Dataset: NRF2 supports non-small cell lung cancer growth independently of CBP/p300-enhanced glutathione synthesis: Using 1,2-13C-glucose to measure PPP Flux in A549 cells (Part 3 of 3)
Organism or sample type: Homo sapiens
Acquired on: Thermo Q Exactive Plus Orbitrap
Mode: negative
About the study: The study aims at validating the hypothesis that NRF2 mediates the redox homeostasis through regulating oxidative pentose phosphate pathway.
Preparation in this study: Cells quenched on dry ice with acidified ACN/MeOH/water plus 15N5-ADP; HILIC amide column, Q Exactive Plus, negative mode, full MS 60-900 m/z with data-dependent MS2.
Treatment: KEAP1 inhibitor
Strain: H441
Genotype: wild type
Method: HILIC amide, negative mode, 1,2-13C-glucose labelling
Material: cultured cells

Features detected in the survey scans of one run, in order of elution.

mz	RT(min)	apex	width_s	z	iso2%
91.030	5.21	1.2e6	3	-	-
88.039	5.22	1.9e6	4	-	-
133.017	5.22	1.0e6	2	-	-
425.081	5.22	2.4e6	3	1	10
60.992	5.22	2.2e6	3	-	-
136.023	5.22	7.6e5	3	-	-
133.019	5.22	4.3e5	2	-	-
133.063	5.23	4.7e5	8	-	-
67.906	5.23	1.5e6	1	-	-
67.905	5.23	4.0e5	1	-	-
197.057	5.23	4.7e6	3	1	1
316.060	5.23	1.8e6	3	2	-
184.985	5.23	1.5e6	11	1	-
396.602	5.23	1.3e6	2	2	-
283.264	5.23	8.0e5	125	1	-
338.049	5.23	6.2e5	2	1	-
128.034	5.23	5.0e5	4	-	-
119.034	5.23	4.9e5	28	-	-
320.063	5.23	4.2e5	5	1	-
554.124	5.23	3.6e5	2	1	24
196.994	5.24	3.9e6	2	1	8
174.946	5.24	3.4e6	2	-	-
67.906	5.24	1.9e6	2	-	-
195.050	5.24	1.9e6	2	-	-
255.233	5.24	1.3e6	243	1	-
304.061	5.24	1.1e6	2	-	-
633.127	5.24	1.1e6	3	-	-
307.069	5.24	9.8e5	2	2	-
221.030	5.24	7.7e5	2	-	-
174.954	5.24	4.9e5	2	-	-
68.018	5.24	4.0e5	1	-	-
296.064	5.24	4.0e5	2	-	-
232.979	5.24	3.5e5	3	-	-
272.089	5.24	1.4e6	2	1	6
277.024	5.24	1.3e6	9	-	-
186.992	5.24	1.1e6	6	-	-
154.946	5.24	9.9e5	2	-	-
196.054	5.24	6.9e5	2	-	-
173.957	5.24	6.2e5	2	1	-
154.974	5.24	5.3e5	13	-	-
334.026	5.24	5.1e5	2	2	-
197.993	5.24	3.9e5	2	-	-
306.567	5.25	8.3e5	3	-	-
60.017	5.25	4.8e5	4	-	-
333.029	5.25	9.8e5	3	2	-
156.981	5.25	5.9e5	10	-	-
67.905	5.25	4.3e5	1	-	-
136.023	5.26	7.5e5	5	-	-
132.963	5.26	4.0e5	3	-	-
117.009	5.26	4.4e5	2	-	-
88.039	5.27	1.9e6	3	-	-
91.030	5.27	1.2e6	2	-	-
263.005	5.28	5.6e5	3	1	-
60.992	5.28	1.9e6	2	-	-
114.935	5.28	3.9e5	2	-	-
133.008	5.28	3.4e5	4	-	-
155.001	5.29	2.8e6	6	-	-
61.987	5.30	1.4e6	10	-	-
91.030	5.30	1.3e6	2	-	-
127.000	5.31	2.3e6	4	-	-
481.978	5.32	1.4e6	5	-	-
60.992	5.32	1.9e6	3	-	-
194.946	5.32	6.8e5	7	-	-
196.894	5.32	6.5e5	6	-	-
288.950	5.32	3.7e5	8	-	-
402.011	5.32	3.2e5	5	1	-
483.984	5.32	3.1e5	5	-	-
111.008	5.32	1.7e6	5	-	-
94.979	5.32	5.2e5	13	-	-
186.964	5.32	4.3e5	7	-	-
252.999	5.33	7.4e5	3	1	-
482.981	5.33	5.2e5	5	-	-
155.001	5.33	3.0e6	3	-	-
89.023	5.33	2.8e6	3	-	-
340.996	5.33	2.4e6	9	1	26
88.039	5.33	1.9e6	2	-	-
338.989	5.34	8.9e5	12	1	-
176.935	5.34	5.8e5	9	-	-
133.063	5.34	4.0e5	3	-	-
61.987	5.34	1.5e6	2	-	-
134.017	5.35	4.6e6	2	-	-
158.911	5.35	4.5e5	69	-	-
78.958	5.36	4.1e6	3	-	-
159.113	5.36	1.5e6	3	-	-
91.030	5.36	1.3e6	2	-	-
82.953	5.36	1.1e6	14	-	-
111.008	5.37	2.0e6	3	-	-
114.935	5.37	5.2e5	7	-	-
88.039	5.37	2.0e6	2	-	-
60.992	5.37	1.9e6	2	-	-
117.009	5.38	4.8e5	6	-	-
171.910	5.38	3.4e5	8	-	-
78.958	5.39	3.2e6	4	-	-
91.030	5.39	1.2e6	2	-	-
90.046	5.39	4.6e5	83	-	-
89.023	5.40	2.9e6	4	-	-
133.063	5.40	6.8e5	3	-	-
132.962	5.40	3.4e5	2	-	-
155.001	5.41	3.3e6	7	-	-
127.000	5.41	2.2e6	12	-	-
